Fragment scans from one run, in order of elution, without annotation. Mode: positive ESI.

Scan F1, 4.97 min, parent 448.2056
147.087: 393
148.076: 59
149.080: 43
195.017: 95
216.011: 54
226.828: 95
231.791: 56
235.145: 15
246.146: 55
282.703: 80
283.047: 219
284.056: 46
292.794: 95
359.161: 99
384.158: 76
396.714: 31
403.150: 999
403.767: 43
404.151: 282
404.203: 78
404.447: 16
405.157: 116
405.797: 64
424.995: 60
430.787: 51
431.740: 80
435.832: 13
448.207: 655

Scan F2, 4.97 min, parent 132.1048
86.097: 999
87.097: 325
112.980: 358
128.964: 387

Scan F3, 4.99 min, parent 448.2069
117.072: 25
130.058: 25
147.083: 866
148.088: 101
157.107: 32
183.044: 27
191.095: 41
202.104: 24
203.050: 27
219.076: 28
222.990: 28
283.056: 206
284.058: 82
284.120: 35
359.169: 66
360.164: 80
377.742: 35
403.147: 999
403.253: 25
403.283: 26
404.149: 216
405.134: 52
405.168: 41
432.261: 30
440.718: 26
443.790: 25
444.950: 25
448.203: 750

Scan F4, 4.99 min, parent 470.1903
124.046: 107
152.111: 47
247.884: 51
268.141: 133
269.119: 64
284.787: 50
292.894: 58
295.938: 46
306.891: 50
343.046: 33
349.176: 65
363.022: 82
381.133: 391
381.246: 81
382.141: 110
387.782: 44
413.795: 41
421.783: 53
425.056: 42
425.127: 137
427.123: 32
429.074: 36
437.880: 71
455.224: 73
463.163: 63
468.240: 85
468.315: 49
470.190: 999

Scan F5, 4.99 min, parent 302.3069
115.105: 67
127.044: 52
185.010: 37
205.876: 70
208.968: 53
240.275: 102
260.881: 79
279.893: 28
285.290: 78
300.339: 48
302.306: 999

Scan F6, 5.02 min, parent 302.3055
88.080: 580
123.121: 493
141.060: 493
186.124: 388
215.129: 438
228.053: 339
233.121: 487
243.877: 407
254.907: 302
259.899: 376
277.910: 999
284.903: 339
295.901: 382
300.168: 333

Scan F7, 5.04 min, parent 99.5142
84.017: 538
87.004: 595
97.009: 98
97.359: 104
99.515: 999

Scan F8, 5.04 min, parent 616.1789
178.984: 64
278.822: 79
280.296: 63
280.988: 64
281.054: 113
334.925: 108
414.940: 60
415.679: 93
477.989: 78
498.121: 204
499.190: 78
513.082: 56
541.153: 67
542.128: 57
555.172: 74
556.978: 63
557.174: 265
557.235: 90
558.143: 93
558.184: 69
559.166: 124
562.221: 76
572.145: 177
598.171: 57
613.791: 149
614.165: 293
614.232: 106
616.172: 999

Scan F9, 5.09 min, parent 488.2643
119.088: 999
120.088: 191
135.082: 99
223.030: 279
246.040: 283
277.926: 283
281.136: 253
368.781: 198
378.799: 195
379.018: 224
382.797: 191
397.184: 154
414.476: 187
415.195: 180
415.225: 253
416.197: 231
416.242: 187
439.823: 353
445.778: 408
445.817: 184
452.331: 250
486.136: 55
486.299: 73
486.730: 95
488.271: 224

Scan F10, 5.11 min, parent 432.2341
99.048: 114
115.964: 46
119.090: 999
120.088: 121
120.105: 75
122.902: 32
129.050: 78
129.063: 159
133.068: 116
135.084: 816
169.105: 77
175.128: 138
235.785: 81
281.104: 95
281.142: 312
295.117: 236
353.855: 121
368.451: 33
385.772: 80
391.837: 103
414.961: 70
415.203: 120
415.236: 170
415.337: 109
416.171: 53
416.219: 290
417.252: 138

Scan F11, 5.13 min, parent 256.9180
135.966: 347
156.895: 298
192.899: 350
210.883: 194
215.886: 232
215.933: 225
216.899: 132
221.892: 201
225.070: 232
228.882: 212
233.895: 999
235.755: 108
235.862: 97
235.904: 59
240.170: 135
242.237: 49
251.901: 291
251.944: 357

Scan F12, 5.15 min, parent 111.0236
78.998: 282
89.006: 671
97.011: 943
100.016: 999
101.879: 151
102.035: 454
106.016: 504
109.019: 787

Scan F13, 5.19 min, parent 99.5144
87.997: 179
99.512: 999

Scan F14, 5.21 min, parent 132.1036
86.099: 673
98.004: 85
100.019: 116
111.019: 190
113.964: 131
114.972: 95
115.965: 245
117.940: 88
120.029: 221
124.964: 116
132.100: 999

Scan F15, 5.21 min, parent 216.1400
133.928: 222
159.112: 740
169.096: 999
186.121: 980
187.115: 879
194.957: 814

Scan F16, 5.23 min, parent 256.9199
109.106: 144
133.973: 175
139.937: 43
142.971: 168
149.133: 163
156.890: 187
171.976: 244
195.148: 208
195.221: 38
197.157: 118
197.917: 133
198.912: 189
210.887: 187
215.891: 580
216.884: 163
217.995: 102
221.114: 156
221.190: 166
225.894: 116
227.810: 116
233.904: 999
234.904: 102
235.042: 135
235.896: 239
241.213: 128
247.028: 163
251.927: 443
253.890: 102

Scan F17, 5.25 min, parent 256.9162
97.992: 192
115.967: 236
132.951: 203
169.863: 260
189.881: 294
192.880: 125
199.089: 186
210.887: 192
212.881: 172
213.895: 364
213.918: 162
215.896: 307
215.926: 250
217.876: 257
221.151: 203
228.892: 294
231.927: 54
233.902: 999
234.903: 263
235.889: 277
236.186: 216
248.904: 182
251.863: 189
251.908: 560
253.905: 439

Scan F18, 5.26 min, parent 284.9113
95.081: 781
115.963: 338
116.971: 345
174.091: 373
175.020: 394
185.937: 380
192.113: 366
192.865: 450
196.977: 767
202.874: 324
204.107: 401
215.890: 626
220.863: 675
220.888: 464
223.106: 556
225.907: 324
230.855: 422
230.899: 120
241.129: 999
246.863: 281
259.828: 528
260.904: 394
262.906: 373
265.261: 429
266.302: 436
279.907: 317

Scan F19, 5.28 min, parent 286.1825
105.032: 122
109.029: 56
113.054: 181
163.075: 376
167.084: 127
167.114: 109
192.101: 999
192.875: 133
194.859: 95
205.985: 30
215.891: 217
228.994: 51
233.899: 269
233.987: 90
235.884: 21
240.977: 159
241.120: 982
243.886: 101
245.866: 112
249.132: 71
261.882: 273
263.851: 118
263.873: 103
279.901: 86
280.905: 148
281.891: 140
284.127: 86

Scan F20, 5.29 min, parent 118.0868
115.975: 128
118.086: 999

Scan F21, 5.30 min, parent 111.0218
84.947: 153
86.998: 198
88.003: 565
88.026: 546
88.057: 43
90.010: 206
91.011: 338
97.009: 889
98.007: 380
98.964: 145
99.012: 327
99.948: 222
100.012: 999
100.957: 131
106.019: 246
108.018: 359
109.024: 238

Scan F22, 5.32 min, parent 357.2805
109.100: 185
117.955: 211
123.112: 261
133.969: 146
167.105: 214
175.165: 183
183.115: 151
187.142: 133
189.126: 170
195.109: 175
199.146: 180
203.187: 203
215.165: 167
223.169: 151
237.102: 250
243.205: 156
247.166: 128
258.002: 256
274.887: 143
301.215: 209
309.176: 141
317.845: 219
321.254: 493
322.205: 175
324.278: 222
339.272: 485
351.825: 227
357.285: 999

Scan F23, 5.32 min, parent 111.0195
87.006: 355
88.023: 540
97.011: 999
97.054: 77
98.004: 669
100.013: 654
101.011: 458
109.027: 602

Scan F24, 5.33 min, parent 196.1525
95.096: 477
109.109: 509
113.949: 144
123.078: 718
151.150: 600
154.966: 536
155.129: 477
155.959: 78
156.969: 372
173.127: 999
173.212: 248
174.143: 758
177.857: 118
190.955: 287

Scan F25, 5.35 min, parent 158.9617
89.939: 498
100.076: 352
112.935: 253
115.965: 328
117.937: 220
125.955: 406
128.936: 153
128.956: 663
131.945: 328
146.968: 999
150.975: 344

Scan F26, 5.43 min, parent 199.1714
128.944: 179
135.944: 306
157.129: 168
158.967: 999
159.937: 298
163.141: 421
174.958: 216
176.952: 488
181.144: 175

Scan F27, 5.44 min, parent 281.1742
119.956: 999
133.972: 620
135.115: 747
159.985: 822
176.994: 772
196.061: 531
208.883: 657
217.870: 948
259.924: 670
265.266: 632

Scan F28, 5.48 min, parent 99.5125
90.507: 211
99.512: 999

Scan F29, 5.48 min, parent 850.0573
126.056: 208
136.079: 346
158.081: 471
159.093: 389
172.079: 260
227.919: 270
242.073: 218
299.913: 244
318.189: 340
348.153: 234
442.236: 277
543.936: 211
564.975: 254
574.645: 247
595.632: 307
623.030: 201
647.307: 330
655.983: 221
675.937: 488
689.386: 221
694.261: 317
718.992: 353
752.565: 250
784.393: 228
808.013: 999
811.704: 208
832.653: 237
842.281: 538

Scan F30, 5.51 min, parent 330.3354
83.081: 191
125.093: 297
196.084: 291
200.887: 91
202.095: 144
245.088: 188
249.206: 147
251.013: 194
251.143: 112
263.901: 238
264.864: 153
265.216: 209
267.827: 329
308.906: 59
308.965: 144
313.323: 126
325.862: 179
330.332: 999

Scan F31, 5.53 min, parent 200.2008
89.939: 260
95.085: 310
102.089: 129
117.931: 219
128.955: 278
142.950: 238
142.970: 177
145.136: 74
146.949: 186
158.966: 595
160.057: 42
163.153: 232
169.949: 133
173.971: 162
176.972: 429
177.981: 160
200.201: 999

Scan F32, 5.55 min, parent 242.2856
85.107: 134
128.958: 51
169.087: 109
189.052: 57
196.917: 44
199.969: 82
201.860: 77
210.792: 9
223.135: 51
225.159: 53
237.912: 48
238.904: 59
242.289: 999

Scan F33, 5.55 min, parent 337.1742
139.026: 68
167.082: 49
171.129: 79
201.042: 93
219.051: 74
225.019: 37
245.855: 85
271.149: 102
282.864: 69
290.019: 92
290.855: 39
294.117: 147
322.139: 42
331.888: 71
332.871: 60
337.175: 999

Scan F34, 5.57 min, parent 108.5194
90.509: 465
98.014: 999
98.510: 382

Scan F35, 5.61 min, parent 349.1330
119.089: 422
147.083: 999
188.931: 278
204.047: 224
205.804: 47
206.950: 72
249.809: 220
255.905: 285
263.839: 40
271.863: 339
295.880: 227

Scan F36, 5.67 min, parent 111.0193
81.942: 570
87.007: 101
89.000: 273
97.012: 398
98.027: 999
100.007: 304
102.950: 351
109.137: 140

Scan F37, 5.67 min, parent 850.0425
225.113: 162
228.895: 173
267.996: 153
268.127: 164
275.098: 197
285.177: 234
285.282: 240
292.099: 175
344.076: 149
426.253: 243
445.198: 146
471.825: 144
474.257: 175
496.394: 151
518.671: 146
555.294: 151
568.218: 160
583.973: 151
674.242: 184
675.966: 210
703.694: 264
761.418: 199
767.556: 166
807.966: 999
808.993: 195
841.877: 221
847.055: 326
850.053: 247

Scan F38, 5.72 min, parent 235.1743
152.926: 185
179.099: 270
180.100: 188
210.932: 137
217.886: 135
233.185: 127
235.171: 999

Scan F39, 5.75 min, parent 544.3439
101.931: 73
104.104: 944
143.079: 150
184.068: 999
225.849: 41
272.839: 64
288.218: 130
321.945: 203
326.887: 102
331.671: 91
383.813: 143
400.759: 152
416.890: 89
420.748: 193
427.669: 159
430.742: 168
451.934: 200
457.232: 150
458.187: 155
489.116: 100
498.397: 171
504.774: 134
506.356: 118
510.994: 246
527.020: 43
527.063: 200
527.274: 109
530.182: 82

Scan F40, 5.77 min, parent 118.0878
106.522: 21
107.518: 27
118.088: 999

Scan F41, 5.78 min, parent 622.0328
184.976: 16
245.952: 23
247.939: 21
267.967: 16
269.936: 22
288.942: 18
289.965: 16
290.003: 17
309.959: 15
331.967: 33
349.971: 20
351.962: 31
373.994: 15
391.973: 35
393.981: 24
413.984: 33
415.977: 18
475.996: 37
477.968: 24
478.019: 19
539.904: 16
540.014: 54
540.104: 20
541.104: 17
557.995: 21
558.034: 36
559.032: 21
622.025: 999

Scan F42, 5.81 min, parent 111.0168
84.003: 266
87.011: 497
88.005: 952
88.027: 426
89.003: 999
97.010: 934
97.028: 656
98.013: 603
100.013: 757
101.014: 307
103.852: 124
106.019: 775
109.043: 148

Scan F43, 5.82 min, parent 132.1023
86.080: 333
86.100: 880
100.016: 146
101.008: 232
110.013: 145
112.965: 93
113.977: 126
114.968: 143
116.124: 177
116.960: 117
125.968: 141
132.100: 999

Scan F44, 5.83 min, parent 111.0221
91.008: 723
97.019: 670
98.963: 414
99.984: 322
100.002: 723
104.998: 638
106.019: 999
109.034: 861
111.024: 355

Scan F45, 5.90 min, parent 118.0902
117.936: 121
117.965: 192
118.086: 999

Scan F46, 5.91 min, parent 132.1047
86.095: 272
99.512: 237
109.351: 39
132.105: 999

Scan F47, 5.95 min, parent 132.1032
86.099: 74
89.937: 158
113.972: 107
115.964: 70
117.963: 131
123.077: 88
132.100: 999

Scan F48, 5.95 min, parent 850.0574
136.079: 196
137.074: 245
147.118: 186
189.016: 186
217.133: 167
256.960: 186
260.122: 165
368.295: 160
421.753: 151
447.217: 167
465.197: 184
484.773: 181
488.255: 153
563.992: 155
672.505: 127
673.532: 141
695.988: 148
738.423: 177
744.147: 151
764.900: 153
797.505: 130
807.909: 146
808.012: 999
809.018: 450
825.632: 193
829.398: 151
841.749: 311
846.404: 137

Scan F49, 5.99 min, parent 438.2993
133.972: 162
135.965: 137
204.845: 77
218.853: 132
221.227: 173
234.116: 41
266.283: 619
279.820: 107
284.309: 83
285.800: 106
290.789: 106
326.197: 177
345.884: 105
357.807: 87
357.889: 123
407.099: 46
411.182: 156
420.279: 83
422.297: 150
438.296: 999

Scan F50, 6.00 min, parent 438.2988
142.964: 71
159.996: 217
162.909: 131
183.149: 423
202.104: 71
208.010: 277
259.030: 247
266.285: 688
267.294: 322
284.285: 116
300.288: 270
300.768: 172
309.160: 228
320.981: 430
326.175: 266
355.819: 273
361.848: 41
392.244: 303
392.836: 262
419.071: 123
419.230: 150
435.362: 195
438.301: 999

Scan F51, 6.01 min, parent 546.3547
104.107: 140
138.061: 115
160.999: 91
171.989: 110
183.025: 126
184.067: 164
249.255: 45
251.101: 97
286.269: 125
337.998: 113
373.221: 110
407.823: 108
445.941: 63
453.743: 104
462.104: 93
462.913: 119
482.535: 154
500.748: 100
514.933: 121
519.292: 246
528.330: 113
531.708: 136
544.570: 115
546.350: 999

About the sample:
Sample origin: Homo sapiens
Instrument: maXis
Study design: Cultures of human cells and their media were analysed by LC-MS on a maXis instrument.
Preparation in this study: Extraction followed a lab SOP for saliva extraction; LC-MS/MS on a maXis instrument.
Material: cell culture
Method: maXis
Dataset: Human cell cultures
Repository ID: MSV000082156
